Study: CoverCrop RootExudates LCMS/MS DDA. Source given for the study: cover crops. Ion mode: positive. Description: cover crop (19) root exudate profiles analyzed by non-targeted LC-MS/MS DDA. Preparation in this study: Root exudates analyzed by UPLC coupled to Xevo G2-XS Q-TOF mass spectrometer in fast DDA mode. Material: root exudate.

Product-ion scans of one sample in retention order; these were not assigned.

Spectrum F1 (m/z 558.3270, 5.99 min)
{99.0434, 47.1} {133.0854, 77.7} {151.0607, 53.5} {215.1241, 33.5} {259.1651, 46.6} {277.1429, 100.0} {305.1781, 30.6} {313.0995, 35.6} {397.2274, 32.8} {403.2045, 42.1}
{459.1601, 44.2} {479.2914, 33.5} {541.2907, 36.3} {541.3268, 36.3}

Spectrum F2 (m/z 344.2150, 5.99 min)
{79.0531, 3.6} {100.1189, 4.8} {124.1126, 33.2} {125.0918, 4.0} {125.1163, 10.2} {135.0812, 5.5} {152.1073, 100.0} {153.1161, 4.1} {169.0500, 4.8} {246.0087, 4.0}
{252.1124, 10.2} {267.0415, 3.8} {304.1628, 3.6} {344.2130, 7.8}

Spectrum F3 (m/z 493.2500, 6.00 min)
{167.0361, 12.3} {182.1550, 11.7} {283.2431, 16.0} {291.1602, 11.2} {298.1679, 11.2} {311.1487, 12.8} {332.7520, 15.7} {388.2224, 14.6} {439.2445, 18.8} {440.2504, 11.2}
{466.3839, 12.3} {475.2373, 17.0} {476.2641, 15.7} {493.2487, 100.0}

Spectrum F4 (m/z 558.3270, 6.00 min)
{99.0441, 42.4} {125.1060, 29.8} {131.0752, 28.2} {133.0804, 48.4} {133.0888, 100.0} {143.1054, 57.2} {161.0815, 34.0} {291.1612, 33.4} {303.1824, 40.5} {348.1810, 30.2}
{349.2115, 32.8} {405.7289, 45.6} {424.9742, 34.7} {541.3284, 39.9}

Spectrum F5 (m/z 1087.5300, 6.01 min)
{237.1524, 29.4} {294.9635, 43.5} {349.1697, 100.0} {358.1362, 28.2} {631.3636, 37.6} {728.6063, 34.1} {845.1263, 32.9} {855.8218, 38.8} {859.9714, 48.2} {870.8076, 28.2}
{969.3093, 38.8} {1069.3859, 38.8} {1069.9478, 28.2} {1078.8164, 56.5}

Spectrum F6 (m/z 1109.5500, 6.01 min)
{105.0546, 12.2} {151.0610, 100.0} {485.3185, 13.5} {606.3717, 12.2} {654.3510, 18.3} {669.2745, 17.0} {832.3394, 15.7} {843.7141, 17.5} {962.4001, 16.6} {990.7574, 11.3}
{1011.2029, 11.8} {1028.0854, 33.6} {1083.5028, 12.2} {1109.5365, 98.2}

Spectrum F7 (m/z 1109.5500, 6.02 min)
{151.0728, 25.6} {263.1180, 8.5} {297.2988, 6.2} {321.2543, 9.1} {351.0798, 6.9} {383.1158, 7.1} {533.2997, 8.3} {605.3810, 8.7} {664.2161, 19.7} {701.2213, 6.6}
{725.3411, 7.3} {843.7773, 6.0} {1090.2006, 21.2} {1109.5487, 100.0}

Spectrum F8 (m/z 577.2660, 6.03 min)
{181.0543, 100.0} {182.1381, 51.4} {195.0698, 40.0} {276.7314, 41.0} {291.1591, 81.9} {310.1733, 44.8} {340.2693, 88.6} {378.3170, 47.6} {411.0207, 45.7} {423.0993, 47.6}
{534.2725, 41.0} {541.3605, 61.9} {542.0831, 51.4} {560.3517, 42.9}

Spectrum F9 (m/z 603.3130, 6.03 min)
{135.0876, 33.5} {144.0790, 28.0} {161.1338, 32.1} {261.1776, 35.5} {267.1484, 26.6} {279.1754, 27.3} {361.6608, 53.3} {386.1893, 28.7} {389.1608, 56.3} {396.8111, 46.5}
{531.2916, 26.0} {531.9078, 28.7} {558.1416, 34.2} {603.3127, 100.0}

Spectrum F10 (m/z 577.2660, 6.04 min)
{183.1089, 43.8} {193.0599, 35.2} {224.0856, 52.3} {242.0737, 48.0} {242.7457, 57.6} {291.1500, 54.4} {310.1760, 100.0} {325.0503, 52.3} {337.2295, 38.4} {446.1263, 79.0}
{477.2950, 52.3} {479.2706, 36.3} {531.2214, 42.7} {534.1485, 39.5}

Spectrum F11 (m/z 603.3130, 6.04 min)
{111.0497, 100.0} {152.0783, 72.0} {205.1583, 46.3} {254.2125, 47.5} {392.3044, 51.2} {441.2584, 40.2} {461.2769, 54.9} {471.2426, 34.1} {477.7352, 59.7} {483.1954, 43.9}
{540.1896, 35.4} {586.1835, 36.6} {586.2725, 47.5} {586.3843, 72.0}

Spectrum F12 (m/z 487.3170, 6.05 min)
{147.1145, 23.1} {201.1293, 25.8} {205.1591, 55.8} {223.1695, 38.4} {225.1723, 24.0} {266.2139, 25.4} {427.3085, 33.9} {427.3273, 38.5} {451.3237, 86.1} {457.3318, 28.2}
{469.2876, 55.3} {469.3347, 77.9} {470.3422, 100.0} {487.3235, 65.4}

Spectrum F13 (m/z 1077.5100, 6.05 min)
{151.0664, 48.1} {224.1803, 30.8} {357.2225, 50.0} {443.2223, 43.3} {463.7512, 32.7} {600.3737, 36.5} {620.4342, 36.5} {622.3824, 47.1} {736.4382, 30.8} {826.9459, 49.1}
{912.2924, 33.6} {992.7831, 42.3} {1055.9391, 100.0} {1069.8776, 38.5}

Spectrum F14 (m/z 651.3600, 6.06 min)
{104.0475, 4.5} {133.0531, 2.3} {134.0578, 6.3} {134.0682, 5.3} {151.0633, 100.0} {152.0703, 50.9} {153.0763, 2.5} {153.0860, 2.9} {220.1409, 2.1} {246.1308, 2.4}
{343.1097, 3.1} {439.2792, 2.1} {602.4452, 3.1}

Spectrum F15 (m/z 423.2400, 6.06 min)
{95.0844, 3.0} {105.0488, 6.7} {105.0571, 3.3} {145.0999, 2.9} {151.0683, 2.9} {187.1236, 3.5} {197.0818, 3.8} {313.6587, 6.1} {323.1819, 100.0} {324.1816, 16.6}
{341.1807, 4.3} {341.1933, 4.1} {341.2082, 3.1} {342.1999, 4.9}

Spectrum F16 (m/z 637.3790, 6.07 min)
{105.0652, 12.3} {134.0607, 63.9} {135.0645, 13.6} {151.0631, 100.0} {152.0692, 68.0} {152.0770, 21.3} {187.1472, 11.9} {205.1613, 15.2} {311.1724, 13.2} {335.1715, 11.2}
{444.3322, 18.3} {619.3737, 18.3} {619.3962, 22.4} {620.1327, 11.8}

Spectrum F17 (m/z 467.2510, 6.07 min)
{59.0502, 58.6} {92.0561, 61.3} {147.1174, 78.6} {201.1337, 70.7} {205.1591, 100.0} {214.1164, 58.0} {266.1700, 57.3} {273.1602, 68.0} {298.0490, 57.3} {347.1604, 66.7}
{439.1192, 94.7} {449.2666, 89.3} {449.2979, 69.3} {451.1812, 68.0}

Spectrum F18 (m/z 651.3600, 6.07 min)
{104.0466, 3.5} {105.0567, 6.1} {134.0574, 5.9} {134.0643, 24.0} {136.0497, 2.4} {151.0637, 100.0} {152.0709, 79.2} {205.1647, 2.5} {395.6914, 2.5} {411.2825, 2.5}
{483.3215, 5.3} {484.3320, 3.4} {533.0878, 3.0} {550.9391, 3.7}

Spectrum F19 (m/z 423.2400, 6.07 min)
{71.0632, 2.7} {88.0293, 2.8} {141.0559, 3.0} {187.1283, 5.2} {197.0759, 12.9} {247.1619, 3.3} {287.1320, 3.2} {305.1800, 3.2} {319.1955, 3.0} {323.1799, 100.0}
{324.1855, 16.5} {341.1872, 4.6} {341.2064, 3.7} {378.2435, 3.2}

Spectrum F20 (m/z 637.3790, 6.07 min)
{121.1147, 17.0} {133.0577, 12.7} {134.0569, 22.2} {134.0652, 30.8} {151.0631, 100.0} {152.0723, 48.2} {153.0718, 12.7} {233.1203, 12.7} {348.2851, 14.2} {480.2451, 21.1}
{619.3895, 13.3} {620.3428, 17.7} {620.4286, 15.8} {637.3832, 42.4}

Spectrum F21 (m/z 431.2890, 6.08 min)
{121.1014, 7.1} {157.1028, 10.3} {159.1165, 8.4} {171.1199, 4.3} {175.1120, 4.6} {197.1310, 3.3} {253.1967, 54.2} {254.1957, 6.2} {271.2070, 100.0} {272.2087, 13.5}
{355.2664, 6.2} {391.1748, 6.5} {413.3059, 12.5} {413.3205, 3.6}

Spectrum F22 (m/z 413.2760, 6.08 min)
{133.0983, 11.4} {157.0984, 9.4} {161.1078, 8.5} {165.1299, 9.5} {171.1191, 11.5} {207.0764, 13.9} {253.1894, 38.0} {253.1987, 100.0} {254.1971, 16.0} {271.2004, 23.7}
{271.2105, 23.7} {272.2158, 11.4} {373.2006, 12.2} {395.2953, 10.6}

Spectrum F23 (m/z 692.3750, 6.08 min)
{113.0393, 49.5} {120.0897, 75.6} {175.0583, 55.7} {249.1930, 40.9} {301.0860, 35.9} {351.1105, 80.5} {429.1991, 34.7} {438.1347, 34.7} {446.7166, 39.6} {565.7153, 43.3}
{606.9855, 58.2} {650.3531, 40.9} {665.2467, 52.0} {675.3281, 100.0}

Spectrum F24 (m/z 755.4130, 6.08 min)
{253.1992, 24.5} {271.2078, 28.2} {384.0979, 8.7} {413.3056, 11.7} {431.3143, 23.5} {433.2480, 15.3} {433.2614, 14.7} {575.3619, 57.7} {576.3672, 33.9} {593.3699, 100.0}
{594.3693, 38.7} {737.4351, 8.2} {738.4087, 9.5} {755.4107, 10.3}

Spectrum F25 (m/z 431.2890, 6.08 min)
{133.1035, 5.1} {135.1208, 3.6} {147.1215, 3.8} {157.1044, 10.8} {161.1388, 3.9} {171.1183, 6.9} {175.1095, 3.7} {253.1975, 62.5} {254.1935, 9.8} {271.2072, 100.0}
{272.2096, 17.3} {355.2721, 7.5} {391.1635, 5.8} {413.3154, 10.3}

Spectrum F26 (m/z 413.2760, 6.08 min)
{107.0881, 38.0} {117.0746, 24.5} {131.0911, 28.6} {133.1056, 24.2} {147.1182, 21.5} {175.1158, 33.4} {199.1478, 28.1} {207.1437, 23.0} {253.1911, 100.0} {253.2043, 89.1}
{254.1966, 26.1} {271.2103, 39.7} {373.2049, 45.1} {395.3001, 35.5}

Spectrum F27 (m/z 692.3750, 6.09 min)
{107.0624, 1.7} {259.1278, 2.3} {319.1244, 2.9} {355.1861, 1.9} {442.2275, 1.9} {443.1571, 1.9} {467.2166, 2.2} {496.3188, 2.0} {573.3289, 1.9} {598.0929, 3.1}
{650.6505, 2.1} {657.2508, 1.8} {674.1664, 2.2} {692.3830, 100.0}

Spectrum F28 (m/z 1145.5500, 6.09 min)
{330.1150, 4.4} {662.2904, 3.7} {937.4805, 100.0} {938.4773, 19.1} {938.5205, 5.2} {939.4845, 3.8} {984.4279, 2.7} {1073.4890, 3.4} {1081.9935, 3.5} {1087.5087, 8.7}
{1087.5504, 18.2} {1087.5890, 3.5} {1088.5433, 19.5} {1093.9661, 3.2}

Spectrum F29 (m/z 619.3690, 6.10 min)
{105.0554, 23.3} {134.0590, 45.7} {151.0566, 23.6} {151.0652, 100.0} {152.0714, 90.0} {152.0783, 24.4} {205.1633, 19.6} {354.2353, 25.1} {355.2185, 17.3} {415.3136, 23.9}
{439.3223, 20.7} {451.3268, 27.7} {602.3436, 16.9} {619.3672, 42.3}

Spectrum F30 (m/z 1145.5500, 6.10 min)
{754.9494, 6.1} {937.4813, 100.0} {938.4713, 29.6} {939.4855, 3.0} {1004.4398, 3.0} {1072.5112, 7.4} {1087.4802, 5.7} {1087.5303, 22.6} {1087.5748, 10.4} {1088.5394, 17.9}
{1088.5887, 3.3} {1131.0382, 4.9}

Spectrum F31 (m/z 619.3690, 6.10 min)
{105.0592, 12.0} {134.0605, 52.3} {151.0630, 100.0} {152.0690, 82.1} {152.0757, 38.0} {175.1484, 13.5} {205.1645, 15.1} {206.1654, 9.7} {223.1698, 17.2} {353.2020, 12.2}
{354.2065, 25.8} {435.2965, 16.4} {469.3273, 24.6} {604.3701, 9.4}

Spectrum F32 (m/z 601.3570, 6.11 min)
{133.0886, 32.9} {134.0616, 35.8} {151.0621, 100.0} {151.0719, 45.8} {183.1165, 36.6} {189.1658, 22.9} {207.1775, 62.2} {345.2607, 31.0} {403.2943, 22.1} {435.2559, 21.8}
{477.2278, 24.9} {525.0984, 31.5} {566.2542, 24.4} {585.3588, 23.4}

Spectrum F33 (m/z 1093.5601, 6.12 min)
{115.0565, 42.9} {151.0682, 95.0} {183.1217, 45.7} {197.0476, 50.2} {619.3758, 100.0} {619.4022, 51.0} {620.3916, 91.3} {751.4161, 39.3} {751.4433, 45.7} {782.4521, 41.1}
{913.4744, 82.1} {913.5004, 46.8} {931.4827, 38.4} {1076.5348, 42.9}

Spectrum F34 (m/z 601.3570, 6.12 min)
{99.0473, 36.5} {133.0553, 26.9} {134.0650, 41.3} {149.1323, 50.7} {151.0632, 91.2} {177.1121, 27.5} {183.1219, 100.0} {197.1341, 38.9} {207.1814, 83.3} {303.1818, 25.4}
{389.2276, 26.3} {477.2172, 32.9} {585.3618, 29.9} {601.3616, 41.1}

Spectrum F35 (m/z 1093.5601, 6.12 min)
{151.0666, 3.5} {325.1045, 5.0} {488.3355, 3.5} {608.2406, 4.7} {619.3704, 10.3} {619.3954, 5.5} {857.3406, 3.7} {899.4493, 3.3} {916.5070, 3.5} {932.4885, 5.7}
{990.8256, 3.9} {1065.5597, 4.9} {1068.2032, 6.4} {1093.5558, 100.0}

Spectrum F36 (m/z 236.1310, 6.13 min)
{68.9419, 15.6} {95.0909, 24.9} {105.0712, 19.7} {131.0917, 35.3} {133.1077, 32.0} {166.0862, 22.0} {177.0516, 24.3} {181.0663, 15.6} {189.0809, 23.7} {204.0423, 26.0}
{219.0874, 17.9} {220.1135, 66.8} {221.1216, 100.0} {222.1227, 60.7}

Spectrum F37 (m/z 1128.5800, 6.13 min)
{239.1669, 18.8} {582.1602, 12.2} {672.4059, 96.8} {673.4072, 27.9} {673.4390, 12.9} {786.4301, 20.0} {804.4438, 38.6} {804.4741, 29.0} {805.4616, 14.4} {954.3101, 8.9}
{966.4982, 100.0} {966.5367, 65.4} {967.5200, 94.8} {1051.6534, 8.9}

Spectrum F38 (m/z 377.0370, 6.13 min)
{112.1199, 2.6} {216.1264, 2.8} {289.0614, 7.7} {301.2808, 2.5} {317.0463, 24.2} {318.0525, 100.0} {319.0478, 4.6} {319.0579, 13.7} {319.1960, 2.5}

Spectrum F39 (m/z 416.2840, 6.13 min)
{113.1123, 33.1} {134.0651, 27.5} {176.1438, 24.1} {185.1386, 26.2} {209.1781, 31.8} {271.2108, 25.7} {285.1370, 35.3} {319.1460, 21.5} {324.2859, 21.5} {334.2440, 21.1}
{375.2149, 100.0} {394.0930, 27.1} {398.2115, 23.2} {399.2259, 21.1}

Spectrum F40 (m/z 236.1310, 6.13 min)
{77.0434, 13.2} {94.0773, 21.2} {98.0403, 13.2} {104.9615, 20.3} {105.0671, 17.0} {106.0389, 13.7} {119.0885, 18.2} {129.0722, 13.7} {131.0556, 17.0} {134.9950, 17.5}
{172.1210, 15.1} {208.1120, 29.7} {221.1223, 100.0} {221.1352, 17.9}

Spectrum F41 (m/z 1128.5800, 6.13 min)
{134.0608, 10.8} {152.0732, 14.8} {390.2281, 12.8} {672.4203, 47.5} {673.4241, 15.9} {804.4250, 11.1} {804.4659, 14.7} {805.4350, 12.3} {834.4539, 11.1} {966.4766, 20.6}
{966.5176, 49.7} {967.5106, 67.2} {967.5536, 13.9} {1128.5900, 100.0}

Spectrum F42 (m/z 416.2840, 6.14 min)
{143.0888, 30.3} {145.1061, 40.9} {181.0644, 29.6} {208.9731, 100.0} {213.1370, 34.5} {220.1829, 30.3} {228.1596, 30.3} {320.3495, 32.4} {331.1554, 57.1} {334.8563, 33.1}
{357.2152, 62.0} {357.2310, 38.0} {371.1838, 33.1} {375.2143, 53.0}

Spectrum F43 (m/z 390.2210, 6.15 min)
{145.1030, 49.4} {154.1391, 46.0} {163.0765, 50.6} {242.1828, 63.2} {264.1950, 52.9} {265.1992, 58.6} {273.1874, 100.0} {277.1888, 43.7} {329.2322, 42.5} {335.1629, 90.8}
{350.1821, 40.2} {373.1898, 61.8} {373.2106, 78.2} {374.2255, 47.1}

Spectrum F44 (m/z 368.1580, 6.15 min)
{117.0705, 100.0} {137.0608, 56.5} {149.1365, 60.9} {181.0786, 64.1} {194.1040, 60.9} {205.1999, 50.7} {211.1524, 89.9} {249.1005, 69.6} {275.0685, 46.4} {282.0945, 43.5}
{283.0977, 55.1} {307.1650, 56.5} {312.1667, 44.9} {323.0871, 46.4}

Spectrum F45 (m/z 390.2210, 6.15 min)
{133.1053, 63.6} {135.1156, 78.8} {203.1066, 78.8} {237.0575, 53.7} {262.1786, 62.1} {265.1075, 72.7} {273.1961, 93.9} {274.1678, 53.0} {293.1582, 100.0} {303.1525, 57.6}
{319.1524, 59.1} {348.1498, 59.1} {373.1789, 91.5} {373.2027, 93.1}

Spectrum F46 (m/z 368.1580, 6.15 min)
{122.0349, 62.7} {137.0629, 44.0} {139.1153, 45.3} {157.0932, 54.7} {157.1024, 69.3} {192.1566, 98.7} {223.1328, 70.7} {227.1717, 57.4} {271.1414, 50.7} {276.0724, 54.7}
{284.0989, 100.0} {286.1760, 92.0} {353.1666, 54.7} {368.1582, 48.0}

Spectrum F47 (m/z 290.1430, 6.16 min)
{83.0887, 11.4} {103.0558, 14.2} {131.0490, 100.0} {131.0563, 35.4} {131.0832, 12.8} {132.0522, 10.6} {145.0624, 35.3} {147.1190, 11.7} {159.0732, 10.2} {173.0600, 42.7}
{174.0698, 10.8} {205.1306, 14.5} {209.1015, 13.9} {272.1821, 21.6}

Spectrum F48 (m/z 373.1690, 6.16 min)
{138.0185, 14.8} {145.1050, 15.4} {157.1013, 12.7} {273.1702, 14.4} {286.1670, 24.0} {298.0676, 19.2} {312.1775, 50.1} {324.9955, 13.0} {345.2027, 23.0} {354.0310, 15.8}
{356.2056, 29.8} {356.2707, 16.8} {357.2047, 28.4} {357.2184, 100.0}

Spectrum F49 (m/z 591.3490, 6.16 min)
{105.0344, 39.7} {207.1752, 85.7} {207.1910, 41.2} {225.0868, 37.0} {242.0871, 35.5} {311.7388, 35.5} {380.7375, 30.4} {405.3232, 38.6} {422.2166, 35.5} {423.3094, 36.3}
{423.3284, 60.7} {423.3455, 28.6} {441.3374, 100.0} {451.3202, 29.4}

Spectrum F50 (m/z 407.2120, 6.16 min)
{121.0997, 16.3} {159.1098, 13.5} {175.1174, 20.4} {177.0549, 15.2} {197.1292, 13.5} {254.1263, 13.8} {261.0898, 14.9} {315.1786, 18.3} {319.1867, 21.8} {367.1476, 100.0}
{367.1640, 59.5} {389.2250, 55.1} {389.2408, 65.5} {390.2332, 37.4}

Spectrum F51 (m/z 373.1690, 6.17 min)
{122.0561, 32.2} {135.0816, 34.8} {139.0787, 35.2} {161.0970, 33.0} {176.1123, 34.8} {249.1474, 31.3} {251.1379, 50.4} {267.1134, 33.0} {283.1546, 54.8} {312.1769, 100.0}
{331.1977, 30.4} {342.1779, 50.4} {357.2144, 67.2} {357.2289, 54.3}

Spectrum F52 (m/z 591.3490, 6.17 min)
{105.0305, 47.4} {185.0621, 45.0} {207.1755, 100.0} {242.0843, 39.5} {279.2001, 61.1} {361.2161, 43.1} {405.3230, 89.8} {418.1201, 35.3} {423.3225, 43.2} {424.3439, 37.7}
{426.1280, 37.7} {433.3070, 43.1} {470.3335, 74.9} {490.7486, 45.5}

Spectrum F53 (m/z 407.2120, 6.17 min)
{195.1176, 5.6} {247.0722, 4.1} {262.1749, 4.4} {331.1994, 6.4} {345.2186, 4.6} {360.9977, 3.6} {363.0628, 4.4} {367.0870, 3.9} {367.1524, 100.0} {372.2333, 4.3}
{389.1938, 4.3} {389.2312, 21.2} {389.2517, 7.3} {390.2338, 11.9}

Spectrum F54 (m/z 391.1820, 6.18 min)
{149.1028, 26.9} {168.1088, 25.2} {193.1284, 27.7} {197.1254, 26.9} {205.1204, 32.7} {257.1258, 32.7} {265.2083, 42.0} {298.0385, 25.2} {329.1696, 36.1} {351.1789, 86.4}
{351.2276, 25.2} {355.2035, 47.0} {373.1764, 33.8} {373.1971, 100.0}

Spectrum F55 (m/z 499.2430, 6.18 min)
{107.0514, 62.1} {127.0439, 62.1} {169.1068, 100.0} {194.0512, 93.9} {203.1433, 57.6} {215.1512, 68.2} {223.0709, 56.1} {231.0668, 51.5} {315.1734, 65.2} {359.0963, 53.0}
{442.7322, 68.2} {459.1922, 71.2} {463.1378, 62.1} {482.3011, 74.2}

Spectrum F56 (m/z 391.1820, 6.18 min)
{99.0454, 56.7} {112.0738, 58.5} {141.0738, 58.5} {151.0706, 67.0} {163.1206, 61.9} {207.0713, 68.8} {229.1745, 63.6} {235.1344, 67.0} {265.1005, 100.0} {303.1795, 77.4}
{304.1608, 94.6} {350.1354, 87.7} {351.1136, 60.2} {375.2249, 63.6}

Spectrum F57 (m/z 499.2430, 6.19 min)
{99.0416, 66.6} {147.0728, 57.1} {244.1447, 57.1} {254.1108, 55.5} {276.2067, 68.2} {286.1049, 100.0} {319.1034, 66.6} {400.2722, 71.4} {411.2622, 63.5} {452.2389, 61.9}
{456.2174, 93.6} {458.1313, 61.9} {464.0916, 79.3} {481.2472, 93.6}

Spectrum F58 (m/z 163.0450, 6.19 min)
{51.0252, 2.9} {77.0362, 22.4} {77.0404, 59.9} {78.0418, 3.3} {79.0583, 8.0} {90.0323, 3.1} {91.0544, 5.9} {95.0875, 5.9} {103.0532, 8.2} {105.0348, 100.0}
{106.0359, 7.2} {108.0871, 3.3} {112.9875, 7.7} {120.0299, 3.1}

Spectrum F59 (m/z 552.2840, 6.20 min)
{98.0673, 65.0} {191.0852, 84.1} {322.1093, 57.1} {325.2316, 65.0} {334.2096, 54.0} {341.2497, 61.9} {364.9461, 76.2} {378.7079, 50.8} {390.1563, 77.8} {422.0877, 100.0}
{451.1836, 54.0} {456.6831, 73.0} {492.1811, 81.0} {493.8628, 68.2}

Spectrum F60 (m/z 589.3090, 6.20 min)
{89.0640, 6.3} {133.0914, 5.7} {149.1441, 5.4} {173.1290, 7.8} {175.1317, 10.7} {189.0779, 5.8} {203.1101, 8.3} {257.0694, 8.3} {285.0780, 15.5} {308.2004, 10.0}
{314.1141, 12.9} {389.1518, 7.0} {585.0922, 6.4} {589.3119, 100.0}
